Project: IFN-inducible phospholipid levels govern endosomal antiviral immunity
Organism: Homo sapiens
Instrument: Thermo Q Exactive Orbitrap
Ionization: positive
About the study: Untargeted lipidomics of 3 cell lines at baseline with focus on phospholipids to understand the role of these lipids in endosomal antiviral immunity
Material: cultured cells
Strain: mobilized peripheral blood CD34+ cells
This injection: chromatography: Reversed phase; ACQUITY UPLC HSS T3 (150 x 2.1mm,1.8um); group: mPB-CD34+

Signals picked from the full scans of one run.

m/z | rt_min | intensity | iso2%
297.242 | 0.90 | 2.7e4 | -
263.124 | 0.90 | 2.6e4 | -
213.191 | 0.90 | 2.4e4 | -
380.148 | 0.90 | 2.1e4 | -
293.945 | 0.90 | 2.1e4 | -
256.928 | 0.90 | 2.1e4 | -
351.855 | 0.90 | 2.0e4 | -
378.133 | 0.90 | 2.0e4 | -
290.098 | 0.90 | 2.0e4 | -
320.014 | 0.90 | 1.9e4 | -
152.057 | 0.90 | 1.8e4 | -
156.151 | 0.90 | 1.6e4 | -
373.911 | 0.91 | 1.3e5 | -
136.062 | 0.91 | 1.3e5 | -
204.087 | 0.91 | 9.7e4 | -
206.102 | 0.91 | 8.9e4 | -
294.905 | 0.91 | 7.8e4 | -
391.884 | 0.91 | 7.4e4 | -
378.940 | 0.91 | 7.1e4 | -
247.058 | 0.91 | 7.0e4 | -
293.907 | 0.91 | 6.6e4 | -
310.113 | 0.91 | 5.9e4 | -
307.150 | 0.91 | 5.5e4 | -
205.082 | 0.91 | 5.0e4 | -
245.113 | 0.91 | 4.8e4 | -
293.098 | 0.91 | 4.7e4 | -
235.092 | 0.91 | 4.6e4 | -
186.076 | 0.91 | 4.6e4 | -
357.934 | 0.91 | 3.7e4 | -
292.103 | 0.91 | 3.7e4 | -
358.206 | 0.91 | 3.7e4 | -
289.937 | 0.91 | 3.7e4 | -
354.962 | 0.91 | 3.3e4 | -
314.181 | 0.91 | 3.2e4 | -
366.133 | 0.91 | 3.0e4 | -
273.931 | 0.91 | 3.0e4 | -
295.903 | 0.91 | 3.0e4 | -
149.058 | 0.91 | 2.9e4 | -
247.129 | 0.91 | 2.9e4 | -
131.034 | 0.91 | 2.7e4 | -
146.980 | 0.91 | 2.7e4 | -
393.879 | 0.91 | 2.5e4 | -
243.183 | 0.91 | 2.3e4 | -
411.912 | 0.91 | 2.3e4 | -
151.097 | 0.91 | 2.2e4 | -
157.061 | 0.91 | 2.0e4 | -
899.825 | 0.91 | 2.0e4 | -
322.993 | 0.91 | 2.0e4 | -
270.155 | 0.91 | 1.9e4 | -
255.207 | 0.91 | 1.8e4 | -
152.071 | 0.91 | 1.7e4 | -
392.915 | 0.93 | 1.2e5 | -
144.066 | 0.93 | 1.1e5 | -
190.107 | 0.93 | 1.1e5 | -
209.102 | 0.93 | 9.1e4 | -
176.055 | 0.93 | 8.3e4 | -
289.041 | 0.93 | 7.6e4 | -
228.196 | 0.93 | 7.5e4 | -
213.987 | 0.93 | 5.8e4 | -
307.585 | 0.93 | 5.6e4 | -
507.918 | 0.93 | 5.6e4 | -
141.031 | 0.93 | 3.7e4 | -
588.868 | 0.93 | 3.6e4 | -
172.060 | 0.93 | 3.4e4 | -
259.092 | 0.93 | 3.2e4 | -
217.041 | 0.93 | 2.9e4 | -
138.055 | 0.93 | 2.9e4 | -
379.093 | 0.93 | 2.6e4 | -
226.180 | 0.93 | 2.4e4 | -
158.118 | 0.93 | 2.3e4 | -
294.966 | 0.93 | 2.2e4 | -
350.857 | 0.93 | 2.2e4 | -
277.140 | 0.93 | 2.0e4 | -
154.123 | 0.93 | 1.7e4 | -
339.048 | 0.94 | 1.1e5 | -
232.043 | 0.94 | 6.5e4 | -
426.987 | 1.11 | 1.0e5 | -
516.987 | 1.13 | 1.3e5 | -
206.055 | 1.13 | 1.2e5 | -
363.955 | 1.13 | 1.2e5 | -
254.899 | 1.13 | 1.2e5 | -
442.950 | 1.13 | 1.2e5 | -
360.947 | 1.13 | 9.6e4 | -
196.878 | 1.13 | 9.4e4 | -
546.976 | 1.13 | 9.3e4 | -
362.957 | 1.13 | 8.1e4 | -
404.847 | 1.14 | 1.3e5 | -
281.952 | 1.14 | 1.1e5 | -
410.856 | 1.14 | 8.7e4 | -
332.952 | 1.14 | 8.2e4 | -
322.845 | 1.14 | 8.2e4 | -
464.973 | 1.14 | 7.4e4 | -
346.988 | 1.14 | 6.8e4 | -
278.881 | 1.14 | 6.7e4 | -
598.990 | 1.14 | 6.2e4 | -
280.954 | 1.14 | 5.5e4 | -
324.965 | 1.14 | 5.3e4 | -
177.061 | 1.14 | 4.4e4 | -
376.978 | 1.14 | 4.1e4 | -
308.907 | 1.16 | 1.3e5 | -
173.079 | 1.16 | 1.1e5 | -
250.949 | 1.16 | 1.1e5 | -
212.972 | 1.16 | 9.7e4 | -
244.897 | 1.16 | 8.2e4 | -
359.240 | 1.16 | 6.4e4 | -
434.985 | 1.16 | 4.8e4 | -
241.036 | 1.16 | 3.6e4 | -
140.068 | 1.16 | 1.1e5 | -
156.079 | 1.16 | 9.5e4 | -
233.079 | 1.16 | 9.0e4 | -
269.090 | 1.16 | 6.5e4 | -
126.089 | 1.16 | 6.1e4 | -
247.108 | 1.16 | 6.0e4 | -
222.005 | 1.16 | 5.5e4 | -
132.102 | 1.16 | 5.2e4 | -
195.123 | 1.16 | 4.2e4 | -
629.315 | 1.16 | 4.1e4 | -
275.110 | 1.16 | 3.7e4 | -
324.882 | 1.16 | 2.5e4 | -
257.220 | 1.16 | 2.3e4 | -
613.341 | 1.16 | 2.2e4 | -
167.079 | 1.16 | 2.2e4 | -
282.950 | 1.16 | 1.9e4 | -
409.184 | 1.19 | 1.2e5 | -
453.210 | 1.19 | 9.8e4 | -
181.024 | 1.19 | 9.0e4 | -
437.236 | 1.19 | 8.9e4 | -
388.254 | 1.19 | 8.5e4 | -
344.228 | 1.19 | 8.1e4 | -
188.071 | 1.19 | 8.1e4 | -
432.281 | 1.19 | 7.9e4 | -
283.175 | 1.19 | 7.9e4 | -
202.180 | 1.19 | 7.7e4 | -
239.149 | 1.19 | 7.5e4 | -
497.236 | 1.19 | 7.4e4 | -
476.307 | 1.19 | 7.1e4 | -
231.121 | 1.19 | 7.0e4 | -
153.064 | 1.19 | 7.0e4 | -
481.262 | 1.19 | 7.0e4 | -
345.030 | 1.19 | 6.7e4 | -
225.110 | 1.19 | 6.4e4 | -
300.202 | 1.19 | 5.7e4 | -
541.262 | 1.19 | 5.4e4 | -
520.333 | 1.19 | 5.3e4 | -
525.288 | 1.19 | 4.5e4 | -
170.094 | 1.19 | 4.4e4 | -
205.097 | 1.19 | 4.3e4 | -
263.027 | 1.19 | 3.5e4 | -
327.202 | 1.19 | 3.4e4 | -
319.137 | 1.19 | 3.3e4 | -
608.386 | 1.19 | 3.2e4 | -
275.147 | 1.19 | 2.8e4 | -
245.100 | 1.19 | 2.4e4 | -
271.236 | 1.19 | 2.3e4 | -
425.288 | 1.19 | 2.2e4 | -
428.037 | 1.19 | 1.7e4 | -
289.162 | 1.19 | 7.7e4 | -
178.123 | 1.19 | 3.0e4 | -
287.147 | 1.19 | 1.8e4 | -
245.186 | 1.22 | 7.3e4 | -
475.326 | 1.22 | 3.9e4 | -
214.141 | 1.22 | 3.8e4 | -
362.242 | 1.22 | 3.7e4 | -
168.136 | 1.22 | 2.1e4 | -
249.158 | 1.22 | 1.9e4 | -
183.099 | 1.22 | 1.9e4 | -
333.189 | 1.22 | 1.6e4 | -
212.165 | 1.22 | 1.6e4 | -
239.978 | 1.22 | 1.2e4 | -
304.827 | 1.22 | 8.8e3 | -
363.872 | 1.22 | 7.9e3 | -
266.152 | 1.25 | 1.9e4 | -
288.217 | 1.25 | 1.0e4 | -
245.136 | 1.25 | 5.0e4 | -
386.811 | 1.25 | 1.5e4 | -
425.136 | 1.25 | 1.4e4 | -
456.883 | 1.25 | 1.3e4 | -
198.989 | 1.25 | 1.0e4 | -
341.890 | 1.25 | 7.9e3 | -
240.181 | 1.28 | 3.3e4 | -
347.204 | 1.28 | 1.7e4 | -
366.827 | 1.28 | 1.2e4 | -
215.126 | 1.28 | 7.5e4 | -
139.073 | 1.28 | 4.7e4 | -
259.152 | 1.28 | 1.6e4 | -
470.794 | 1.28 | 1.5e4 | -
195.147 | 1.28 | 1.4e4 | -
169.086 | 1.28 | 1.3e4 | -
506.771 | 1.28 | 1.1e4 | -
590.753 | 1.28 | 8.4e3 | -
332.895 | 1.28 | 7.6e3 | -
432.838 | 1.28 | 7.0e3 | -
464.786 | 1.31 | 1.0e4 | -
132.144 | 1.31 | 9.3e3 | -
510.813 | 1.31 | 8.7e3 | -
368.846 | 1.31 | 8.6e3 | -
300.837 | 1.31 | 7.9e3 | -
266.923 | 1.31 | 7.4e3 | -
350.835 | 1.31 | 1.7e4 | -
484.789 | 1.31 | 1.6e4 | -
374.879 | 1.31 | 1.2e4 | -
464.804 | 1.31 | 7.9e3 | -
434.818 | 1.31 | 7.8e3 | -
155.161 | 1.31 | 7.2e3 | -
380.804 | 1.34 | 1.2e4 | -
595.203 | 1.34 | 1.1e4 | -
390.853 | 1.34 | 1.1e4 | -
344.899 | 1.34 | 8.4e3 | -
688.728 | 1.34 | 6.9e3 | -
554.776 | 1.34 | 6.7e3 | -
266.897 | 1.34 | 3.1e4 | -
284.863 | 1.34 | 2.1e4 | -
286.238 | 1.34 | 1.5e4 | -
292.876 | 1.34 | 1.2e4 | -
282.871 | 1.34 | 1.0e4 | -
568.771 | 1.34 | 9.9e3 | -
532.794 | 1.34 | 9.9e3 | -
346.863 | 1.34 | 9.4e3 | -
486.786 | 1.34 | 7.9e3 | -
402.786 | 1.34 | 6.7e3 | -
198.186 | 1.37 | 4.2e4 | -
138.092 | 1.37 | 3.8e4 | -
180.175 | 1.37 | 3.3e4 | -
302.244 | 1.37 | 3.1e4 | -
282.147 | 1.37 | 2.5e4 | -
211.097 | 1.37 | 1.9e4 | -
441.333 | 1.37 | 1.5e4 | -
412.836 | 1.37 | 1.4e4 | -
332.869 | 1.37 | 1.3e4 | -
344.827 | 1.37 | 1.3e4 | -
163.148 | 1.37 | 1.1e4 | -
165.091 | 1.37 | 9.8e3 | -
171.102 | 1.37 | 8.2e3 | -
271.152 | 1.37 | 8.2e3 | -
188.128 | 1.37 | 6.5e3 | -
251.126 | 1.37 | 6.4e3 | -
585.375 | 1.38 | 4.7e4 | -
242.879 | 1.38 | 2.3e4 | -
234.918 | 1.38 | 1.8e4 | -
613.160 | 1.38 | 1.7e4 | -
183.102 | 1.38 | 1.2e4 | -
369.867 | 1.38 | 8.8e3 | -
616.772 | 1.38 | 8.8e3 | -
227.164 | 1.38 | 8.0e3 | -
153.091 | 1.38 | 7.9e3 | -
488.831 | 1.38 | 7.9e3 | -
496.818 | 1.38 | 7.7e3 | -
168.113 | 1.38 | 7.7e3 | -
660.739 | 1.38 | 6.9e3 | -
164.093 | 1.40 | 1.2e5 | -
193.132 | 1.40 | 9.2e4 | -
209.127 | 1.40 | 9.0e4 | -
211.133 | 1.40 | 7.7e4 | -
327.251 | 1.40 | 4.2e4 | -
137.082 | 1.40 | 3.2e4 | -
232.117 | 1.40 | 3.1e4 | -
192.125 | 1.40 | 3.1e4 | -
150.078 | 1.40 | 2.3e4 | -
313.235 | 1.40 | 2.0e4 | -
442.805 | 1.40 | 1.5e4 | -
358.822 | 1.40 | 1.3e4 | -
178.109 | 1.40 | 1.3e4 | -
274.910 | 1.40 | 1.3e4 | -
158.081 | 1.40 | 9.7e3 | -
155.148 | 1.40 | 7.5e3 | -
420.823 | 1.41 | 2.5e4 | -
518.800 | 1.41 | 1.9e4 | -
562.763 | 1.41 | 8.7e3 | -
666.748 | 1.41 | 8.3e3 | -
478.781 | 1.41 | 7.7e3 | -
582.766 | 1.41 | 7.0e3 | -
185.118 | 1.41 | 6.7e3 | -
500.763 | 1.41 | 6.6e3 | -
270.895 | 1.41 | 6.6e3 | -
273.167 | 1.43 | 6.4e4 | -
502.826 | 1.43 | 5.1e4 | -
546.790 | 1.43 | 1.8e4 | -
462.807 | 1.43 | 1.7e4 | -
251.186 | 1.43 | 1.3e4 | -
540.781 | 1.43 | 1.3e4 | -
300.217 | 1.43 | 1.3e4 | -
168.946 | 1.43 | 9.8e3 | -
156.079 | 1.43 | 9.2e3 | -
758.716 | 1.43 | 7.7e3 | -
255.159 | 1.44 | 4.4e4 | -
524.808 | 1.44 | 3.0e4 | -
644.766 | 1.44 | 1.2e4 | -
742.743 | 1.44 | 1.0e4 | -
764.724 | 1.44 | 6.9e3 | -
163.123 | 1.47 | 2.1e4 | -
152.107 | 1.47 | 1.1e4 | -
260.871 | 1.47 | 8.5e3 | -
600.803 | 1.49 | 1.4e4 | -
622.784 | 1.50 | 2.4e4 | -
480.845 | 1.50 | 1.4e4 | -
213.148 | 1.50 | 1.2e4 | -
141.091 | 1.50 | 9.1e3 | -
398.841 | 1.52 | 4.0e4 | -
638.758 | 1.52 | 1.3e4 | -
155.161 | 1.53 | 8.8e3 | -
141.144 | 1.53 | 7.9e3 | -
280.909 | 1.53 | 7.1e3 | -
282.170 | 1.58 | 1.2e4 | -
331.209 | 1.59 | 1.8e4 | -
233.079 | 1.59 | 1.8e4 | -
309.227 | 1.59 | 1.8e4 | -
149.060 | 1.61 | 9.3e3 | -
439.784 | 1.61 | 8.1e3 | -
360.884 | 1.62 | 1.3e4 | -
202.044 | 1.64 | 1.7e4 | -
366.880 | 1.64 | 6.6e3 | -
140.011 | 1.65 | 2.6e4 | -
156.102 | 1.67 | 8.1e3 | -
155.148 | 1.68 | 8.7e3 | -
338.903 | 1.68 | 8.4e3 | -
634.328 | 1.68 | 7.6e3 | -
163.133 | 1.71 | 2.7e4 | -
398.830 | 1.71 | 1.2e4 | -
379.846 | 1.71 | 9.4e3 | -
515.008 | 1.71 | 7.9e3 | -
239.164 | 1.71 | 7.4e3 | -
222.038 | 1.71 | 7.4e3 | -
355.801 | 1.71 | 7.0e3 | -
357.864 | 1.71 | 6.8e3 | -
382.855 | 1.73 | 8.5e3 | -
209.117 | 1.74 | 1.8e4 | -
195.138 | 1.74 | 1.2e4 | -
420.811 | 1.74 | 7.5e3 | -
230.175 | 1.76 | 7.1e3 | -
319.899 | 1.77 | 1.1e4 | -
314.269 | 1.77 | 9.0e3 | -
125.071 | 1.77 | 8.9e3 | -
244.096 | 1.80 | 3.3e4 | -
367.269 | 1.80 | 6.6e3 | -
384.296 | 1.82 | 1.3e4 | -
360.875 | 1.82 | 1.0e4 | -
662.446 | 1.82 | 9.1e3 | -
373.128 | 1.83 | 1.6e4 | -
376.849 | 1.83 | 1.5e4 | -
496.807 | 1.83 | 1.4e4 | -
214.180 | 1.83 | 1.2e4 | -
515.779 | 1.83 | 1.1e4 | -
241.204 | 1.83 | 8.8e3 | -
222.149 | 1.83 | 7.7e3 | -
275.935 | 1.83 | 7.2e3 | -
338.930 | 1.83 | 7.1e3 | -
514.781 | 1.85 | 7.2e3 | -
337.871 | 1.86 | 8.8e3 | -
294.905 | 1.86 | 7.0e3 | -
243.183 | 1.89 | 8.0e4 | -
521.336 | 1.89 | 3.6e4 | 28
297.917 | 1.89 | 1.5e4 | -
155.149 | 1.89 | 1.0e4 | -
165.051 | 1.89 | 9.4e4 | -
316.948 | 1.89 | 1.2e4 | -
243.119 | 1.89 | 1.2e4 | -
241.026 | 1.89 | 9.9e3 | -
185.022 | 1.89 | 8.9e3 | -
236.995 | 1.89 | 8.6e3 | -
171.113 | 1.89 | 8.2e3 | -
177.958 | 1.89 | 7.6e3 | -
200.042 | 1.89 | 6.6e3 | -
338.869 | 1.92 | 1.0e4 | -
254.212 | 1.92 | 7.8e3 | -
272.222 | 1.92 | 7.2e3 | -
199.076 | 1.92 | 2.5e4 | -
452.322 | 1.92 | 1.1e4 | -
395.820 | 1.92 | 9.0e3 | -
175.001 | 1.92 | 8.9e3 | -
185.086 | 1.92 | 7.3e3 | -
357.914 | 1.92 | 7.3e3 | -
493.797 | 1.92 | 6.8e3 | -
216.196 | 1.95 | 1.8e4 | -
474.826 | 1.95 | 1.0e4 | -
315.890 | 1.95 | 1.1e4 | -
142.035 | 1.95 | 9.2e3 | -
452.844 | 1.95 | 8.0e3 | -
242.284 | 1.98 | 2.8e4 | -
472.276 | 1.98 | 2.8e4 | -
395.894 | 1.98 | 6.9e3 | -
261.112 | 1.98 | 6.9e4 | -
436.270 | 1.98 | 8.0e3 | -
417.802 | 1.98 | 7.9e3 | -
394.822 | 1.98 | 6.9e3 | -
201.072 | 1.98 | 6.7e3 | -
218.984 | 2.01 | 2.8e4 | -
316.887 | 2.01 | 1.2e4 | -
136.022 | 2.01 | 1.6e4 | -
420.812 | 2.01 | 7.7e3 | -
240.066 | 2.01 | 7.5e3 | -
141.091 | 2.01 | 6.7e3 | -
140.002 | 2.04 | 1.0e5 | -
172.976 | 2.04 | 2.3e4 | -
194.118 | 2.04 | 3.6e4 | -
200.023 | 2.04 | 2.5e4 | -
335.932 | 2.04 | 1.3e4 | -
414.865 | 2.04 | 1.3e4 | -
278.992 | 2.04 | 7.8e3 | -
158.013 | 2.07 | 3.9e4 | -
436.847 | 2.07 | 9.7e3 | -
